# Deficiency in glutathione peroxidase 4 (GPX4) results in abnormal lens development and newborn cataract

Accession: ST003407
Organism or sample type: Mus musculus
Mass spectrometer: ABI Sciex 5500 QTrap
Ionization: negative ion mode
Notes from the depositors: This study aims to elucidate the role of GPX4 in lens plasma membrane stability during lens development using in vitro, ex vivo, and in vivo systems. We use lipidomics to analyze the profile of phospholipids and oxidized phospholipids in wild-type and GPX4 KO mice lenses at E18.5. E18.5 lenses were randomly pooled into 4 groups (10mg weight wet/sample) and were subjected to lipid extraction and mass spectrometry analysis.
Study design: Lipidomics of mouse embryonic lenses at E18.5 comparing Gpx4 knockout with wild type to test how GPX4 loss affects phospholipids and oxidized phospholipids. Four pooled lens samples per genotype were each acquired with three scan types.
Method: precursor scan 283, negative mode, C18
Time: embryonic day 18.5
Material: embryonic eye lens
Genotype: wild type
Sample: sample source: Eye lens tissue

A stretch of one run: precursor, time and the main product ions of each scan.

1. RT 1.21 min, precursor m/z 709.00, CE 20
strong (>30%): 708.87 464.95 568.89 524.95
medium (5-30%): 648.86 668.82 406.91 440.95 688.85 504.86 345.05 564.90 628.82 506.92 516.87 434.94 382.90 398.91 420.90 562.75 500.91 609.05

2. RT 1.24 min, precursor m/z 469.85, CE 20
strong (>30%): 352.83 469.92
medium (5-30%): 429.93 297.13 449.91 373.77 345.97 171.00 451.93 325.98 153.05 390.00 370.06 282.09 349.97 306.09 371.82 300.97 321.91 318.03 369.92 105.05

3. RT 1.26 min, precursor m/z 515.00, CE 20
strong (>30%): 514.91 331.00 350.92
medium (5-30%): 454.90 434.90 390.94 344.91 394.92 494.93 414.86 312.97 370.92 318.94 346.93 300.97 410.93 392.96 496.93 388.90 338.89 342.95 302.91

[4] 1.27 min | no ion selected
strong (>30%): 411.50

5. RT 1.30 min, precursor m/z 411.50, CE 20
strong (>30%): 391.96 393.85 351.96 351.00 411.18 287.99 239.00 343.90 311.00 303.00 371.88 175.06 307.01 219.06 131.03 198.92 323.98 325.99
medium (5-30%): 287.19 216.02 330.95 195.04

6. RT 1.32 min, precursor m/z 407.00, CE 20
strong (>30%): 406.93 292.87 274.89 310.92 346.97 366.98
medium (5-30%): 386.96 326.98 388.85 322.97 338.91 303.02 318.98 299.10 370.83 307.00 171.06 283.00 279.03 300.95 334.90
weak (<5%): 352.99

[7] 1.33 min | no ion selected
strong (>30%): 407.50

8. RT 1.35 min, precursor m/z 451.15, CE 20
strong (>30%): 450.92 306.99 347.00 430.92 364.91 327.00 414.75
medium (5-30%): 266.94 390.91 410.88 192.95 362.86 331.01 301.01 350.95 322.97 342.95 422.96 345.00 349.00 370.92 303.05

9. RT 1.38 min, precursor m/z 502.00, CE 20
strong (>30%): 501.93
medium (5-30%): 337.99 328.98 441.91 334.08 481.90 298.01 401.95 405.95 461.89 287.17 325.11 377.98 332.02 379.89 387.99 397.95 401.00 357.91 465.90 355.94 437.85

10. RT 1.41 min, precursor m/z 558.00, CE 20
strong (>30%): 557.90 413.87 373.89 537.89 497.96 517.89 369.95 393.92 341.01 353.92 321.04 488.92
medium (5-30%): 297.15 366.02 457.88 519.89 330.00 334.00 307.99 558.09 417.86 377.93

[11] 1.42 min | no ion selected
strong (>30%): 429.50

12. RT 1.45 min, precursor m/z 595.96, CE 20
strong (>30%): 595.89 298.96 575.87
medium (5-30%): 555.88 411.96 318.00 434.90 318.93 413.98 492.00 578.00 351.95 366.05 391.95 535.88 299.35 387.96 453.89 495.85 325.91 347.97 418.01

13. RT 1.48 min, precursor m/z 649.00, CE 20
strong (>30%): 648.88 376.98 440.93 628.98 484.85
medium (5-30%): 630.85 464.92 332.99 444.92 385.04 525.00 504.92 456.94 361.00 608.88 302.94 446.90 511.11 432.91 378.96 520.84 306.95

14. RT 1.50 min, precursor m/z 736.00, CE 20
strong (>30%): 735.83 429.95 463.86 378.95 715.80 345.99 485.91 511.95 374.86 550.94 700.55 736.31
medium (5-30%): 595.81 357.93 571.83 322.89 334.11 434.92 575.82 717.84 428.86 483.94

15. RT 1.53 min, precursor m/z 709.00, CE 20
strong (>30%): 708.87 688.87 436.89 668.89 690.88
medium (5-30%): 484.91 316.93 464.98 409.00 524.91 504.90 588.85 382.99 398.94 334.97 346.99 348.90 390.92 520.92 568.95 420.92 544.88

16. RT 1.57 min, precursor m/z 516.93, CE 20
strong (>30%): 516.92 496.91 352.98 332.99
medium (5-30%): 476.87 456.91 372.94 392.93 436.89 416.89 396.92 344.99 340.98 312.97 370.94 307.00 314.96 326.98 350.96 349.01 301.00 432.85

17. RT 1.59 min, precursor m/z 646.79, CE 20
strong (>30%): 646.85 442.62 326.75 606.90 560.46 566.86 558.48 626.85 450.89
medium (5-30%): 522.89 498.59 452.59 384.75 500.51 324.91 502.49 562.49 266.82 562.92 324.72 566.43 586.91

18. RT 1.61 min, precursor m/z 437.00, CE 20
strong (>30%): 436.86 416.91 376.96 104.97 396.91 356.94 310.99 336.97
medium (5-30%): 313.00 309.00 328.98 348.97 393.09 319.20 301.00 330.97 333.10 401.20 240.93 232.97 418.86 165.03

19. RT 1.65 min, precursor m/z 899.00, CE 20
strong (>30%): 778.75 898.83 614.90 370.95 354.75 307.01 508.89 644.83 722.95 620.10 548.96 545.00 589.01 301.00 434.06 482.93 628.88 458.85 305.06 583.01
medium (5-30%): 818.90 714.82

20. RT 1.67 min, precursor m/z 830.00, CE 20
strong (>30%): 809.90 595.85 466.90 526.05 693.83 645.96 461.97 563.92 830.31 607.77 494.88 496.94
medium (5-30%): 533.90 605.95 633.81 660.04 769.89 457.93 408.88 629.95 681.84 435.89

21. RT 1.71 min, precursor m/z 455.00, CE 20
strong (>30%): 454.98 434.90
medium (5-30%): 414.93 334.95 312.95 394.99 330.98 350.95 374.90 310.92 283.10 113.07 327.02 325.01 123.00 308.90 304.99 347.00 366.96 368.91 408.95 338.95

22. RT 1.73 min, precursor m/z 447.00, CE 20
strong (>30%): 446.90 406.90 323.02 426.97 347.01
medium (5-30%): 366.91 386.93 340.98 303.00 358.93 300.96 283.03 318.99 342.99 321.04 338.96 361.00 327.03 279.04 363.03 398.94 312.82

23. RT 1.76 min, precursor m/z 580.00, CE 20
strong (>30%): 579.84 406.88 459.92 365.90 435.95
medium (5-30%): 305.96 386.96 500.00 580.13 453.88 304.02 348.11 533.98 395.90 262.00 322.05 375.95 393.86 411.95 449.89 559.81 561.86

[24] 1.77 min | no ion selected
strong (>30%): 426.00

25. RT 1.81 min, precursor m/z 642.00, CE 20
strong (>30%): 641.92 305.01 298.90 344.93 348.01 561.99 479.95 391.90 621.95 370.24 457.93 335.95 364.90 435.90 343.01 353.94 397.95 328.99
medium (5-30%): 325.05 469.85 399.86 581.95

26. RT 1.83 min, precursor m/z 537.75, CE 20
strong (>30%): 537.96 517.95 353.98 457.90 477.89
medium (5-30%): 300.06 327.94 317.99 261.01 367.83 437.90 453.83 300.90 434.05 219.10 417.79 331.98 350.51 351.91 537.37 343.92 388.97

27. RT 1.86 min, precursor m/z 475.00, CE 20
strong (>30%): 474.89 414.94 394.94
medium (5-30%): 454.92 311.03 330.94 374.95 214.11 350.95 434.88 346.90 305.00 355.00 326.96 368.95 370.95 390.97 388.93 302.97 325.06 298.93 306.97

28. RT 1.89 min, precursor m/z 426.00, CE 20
strong (>30%): 425.98 209.20
medium (5-30%): 385.93 215.13 306.00 172.07 406.14 405.94 214.11 171.06 169.08 322.00 365.95 209.46 326.00 226.20 322.16 309.93 367.88 326.29 319.95
weak (<5%): 166.19

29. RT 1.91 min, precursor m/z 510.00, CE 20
strong (>30%): 509.88 232.96 366.03 489.90 345.98 405.92 230.95
medium (5-30%): 325.95 441.90 385.98 395.85 409.91 172.07 317.94 449.92 377.86 351.98 205.03 167.06 252.95 421.90 491.96

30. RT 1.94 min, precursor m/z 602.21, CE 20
strong (>30%): 601.95 397.91 581.89 324.98 481.85 561.89 384.04 377.93 401.94 501.88 428.81 457.89 359.99 521.94 407.95 304.97 386.92 409.90
medium (5-30%): 408.95 417.93 327.99 329.01

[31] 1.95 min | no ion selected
strong (>30%): 491.40

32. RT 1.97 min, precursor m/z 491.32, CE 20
strong (>30%): 366.95 470.92 430.94 346.98 390.92 450.91 316.96 342.96 322.93 386.97 406.95 410.94 324.05 307.04 371.00 303.04 491.70
medium (5-30%): 325.10 344.89 313.03 338.94 382.92

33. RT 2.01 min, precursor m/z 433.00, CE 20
strong (>30%): 214.16 172.10 432.92 372.96 392.92 412.89 308.98
medium (5-30%): 328.96 307.00 352.92 348.97 324.98 214.56 288.97 415.07 317.00 327.00 311.03 332.91 345.02 175.05 312.96

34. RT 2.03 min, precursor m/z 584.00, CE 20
strong (>30%): 393.95 379.96 377.95 463.95 520.06 563.90 583.92 451.87 543.86 419.93 439.90 307.05 382.02 322.05 510.05
medium (5-30%): 410.91 330.02 584.14 391.99 479.95 515.90 353.92

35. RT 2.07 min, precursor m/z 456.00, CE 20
strong (>30%): 283.07 455.96
medium (5-30%): 415.88 395.97 331.99 435.90 368.05 153.08 158.99 306.04 456.30 438.04 223.04 304.00 356.05 131.06 352.08 311.92 139.01 181.01 347.99 224.91

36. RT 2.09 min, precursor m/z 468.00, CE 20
strong (>30%): 468.01 230.95 447.92 209.17 427.92 303.96 172.16
medium (5-30%): 367.92 348.04 294.95 468.35 323.91 312.09 407.94 319.99 331.93 424.04 343.99 226.04 189.02 210.97 387.96

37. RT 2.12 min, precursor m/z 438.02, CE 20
strong (>30%): 438.00 265.14
medium (5-30%): 357.94 377.98 334.00 397.96 417.86 353.93 337.94 268.00 419.94 312.05 317.81 136.95 318.07 372.02 331.99 306.08 185.06 248.05 256.00 399.85

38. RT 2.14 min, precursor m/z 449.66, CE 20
strong (>30%): 192.97 449.93 213.05
medium (5-30%): 237.14 326.05 346.00 430.00 389.95 306.02 324.04 120.99 187.01 350.05 413.73 172.08 223.05 344.95 409.88 193.49
weak (<5%): 319.94 353.10 152.91

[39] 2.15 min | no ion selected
strong (>30%): 571.00

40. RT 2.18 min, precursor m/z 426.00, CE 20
strong (>30%): 425.94 172.10 209.12 405.97
medium (5-30%): 325.98 385.95 365.98 155.93 426.39 305.95 353.87 340.91 341.93 321.97 208.21 252.02 224.13 253.06 382.05 407.90 169.05 173.19

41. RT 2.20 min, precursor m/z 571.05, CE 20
strong (>30%): 570.91 530.90 347.05 366.93 490.88 550.90 426.91
medium (5-30%): 406.94 339.07 408.88 553.01 430.89 450.92 299.08 470.95 303.04 446.91 508.83 386.98 377.02 511.50 403.00

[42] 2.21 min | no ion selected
strong (>30%): 498.29

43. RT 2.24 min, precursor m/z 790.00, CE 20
strong (>30%): 789.92 382.03 350.99 363.01 585.91 589.87
medium (5-30%): 341.02 343.01 459.90 461.95 601.83 677.97 729.90 505.91 518.02 370.90 495.94 689.90 436.96 523.83 559.97 625.92

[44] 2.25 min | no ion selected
strong (>30%): 696.60 406.20

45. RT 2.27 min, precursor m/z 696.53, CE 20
strong (>30%): 696.82 378.99 512.97 492.94 452.90 656.84 430.90 676.85 438.93 428.89 616.85 364.96
medium (5-30%): 417.00 424.98 533.07 556.87 443.75 636.92 386.92 472.86 590.96 341.00

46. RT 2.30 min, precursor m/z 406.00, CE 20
strong (>30%): 406.05
medium (5-30%): 385.93 346.00 326.01 365.95 187.13 172.14 233.04 360.19 318.03 305.94 362.06 357.91 342.02 388.01 338.10
weak (<5%): 321.98 320.00 186.11 304.00 298.07 130.98

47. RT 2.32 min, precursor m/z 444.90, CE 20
strong (>30%): 444.94 445.15 424.92 404.96 384.96 364.97
medium (5-30%): 301.01 324.99 344.98 346.91 357.00 360.91 318.94 338.98 165.05 317.00 340.96 378.88 268.99 380.93 195.05 293.04

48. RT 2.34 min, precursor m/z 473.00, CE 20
strong (>30%): 473.14 472.91 452.89 328.96 432.94
medium (5-30%): 392.97 412.90 366.99 372.91 346.95 327.00 364.93 389.06 384.96 352.96 405.04 298.99 305.01 348.96 319.02 368.94 301.07

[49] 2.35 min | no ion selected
strong (>30%): 524.05

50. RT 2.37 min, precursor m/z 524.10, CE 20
strong (>30%): 283.23 327.23 524.16
medium (5-30%): 229.14 196.04 486.07 140.04 177.16 204.99 309.04 423.91
weak (<5%): 199.08 153.13 283.78 379.88 523.86 343.93 191.13 157.12 191.35 487.87

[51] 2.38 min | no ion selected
strong (>30%): 524.36
medium (5-30%): 579.64

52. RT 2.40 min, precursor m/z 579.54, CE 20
strong (>30%): 543.75 302.90 579.82 435.87 480.35 560.01 455.89
medium (5-30%): 334.03 310.98 362.94 519.12 326.99 328.92

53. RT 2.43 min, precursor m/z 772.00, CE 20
strong (>30%): 771.92 525.82 587.89 598.87 425.95 527.88 438.09 491.95 671.80 751.85 711.80 427.89 412.85
medium (5-30%): 447.92 419.95 627.95 446.95 495.81 502.85 452.06 483.84 615.85

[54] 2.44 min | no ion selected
strong (>30%): 453.40

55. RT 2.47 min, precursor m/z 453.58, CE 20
strong (>30%): 453.92
medium (5-30%): 453.33 407.26 228.19 433.89 410.02 328.07 329.97 128.96 393.91 160.97 373.99 353.95 346.06 237.12 349.94 417.95 307.92 320.02 197.01 223.05 315.23

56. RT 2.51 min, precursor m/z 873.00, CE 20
strong (>30%): 872.82 528.86
medium (5-30%): 712.90 328.97 604.85 852.79 337.02 544.94 748.86 576.90 304.88 460.89 488.90 584.81 450.06 458.90 581.03 718.95 508.91 522.86 583.88 654.84

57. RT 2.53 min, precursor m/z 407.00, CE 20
strong (>30%): 406.90
medium (5-30%): 366.93 386.95 292.91 388.87 346.95 274.85 310.94 343.01 261.06 327.01 362.90 302.96 238.96 323.01 299.08 259.11
weak (<5%): 279.01 294.94 170.85 306.97 242.95

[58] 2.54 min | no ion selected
strong (>30%): 470.12

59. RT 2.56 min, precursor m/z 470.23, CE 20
strong (>30%): 469.92 409.94 449.91
medium (5-30%): 297.20 319.89 330.08 387.95 237.01 325.95 172.14 316.20 346.04 349.91 366.00 153.01 308.04 430.14 228.96 337.07 451.86 213.12 230.93

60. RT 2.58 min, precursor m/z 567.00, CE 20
strong (>30%): 566.89 546.88 402.90 382.95
medium (5-30%): 486.95 506.85 318.92 526.90 422.94 298.90 458.98 418.94 304.94 342.96 314.90 420.89 478.93 334.96 390.90 363.01 380.94 400.92

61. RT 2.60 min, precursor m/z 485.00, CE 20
strong (>30%): 485.17 484.91
medium (5-30%): 340.94 424.91 320.98 444.89 464.90 301.01 356.99 380.95 352.85 316.98 370.80 384.96 297.17 360.97 388.81 338.99 314.99 364.92 404.92 318.98

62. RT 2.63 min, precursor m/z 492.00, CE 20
strong (>30%): 491.89 193.02 411.90 214.99 318.93
medium (5-30%): 473.88 195.00 308.05 214.15 234.94 431.87 347.88 471.91 451.94 237.10 456.00 427.91 491.66 327.90 339.95 361.95 388.92

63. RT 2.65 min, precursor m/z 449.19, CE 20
strong (>30%): 448.89 428.89 388.91
medium (5-30%): 304.95 408.91 324.99 344.92 368.94 341.00 430.75 285.00 412.85 316.98 320.98 261.07 329.00 300.99 403.14 364.96 319.02 322.98 305.25
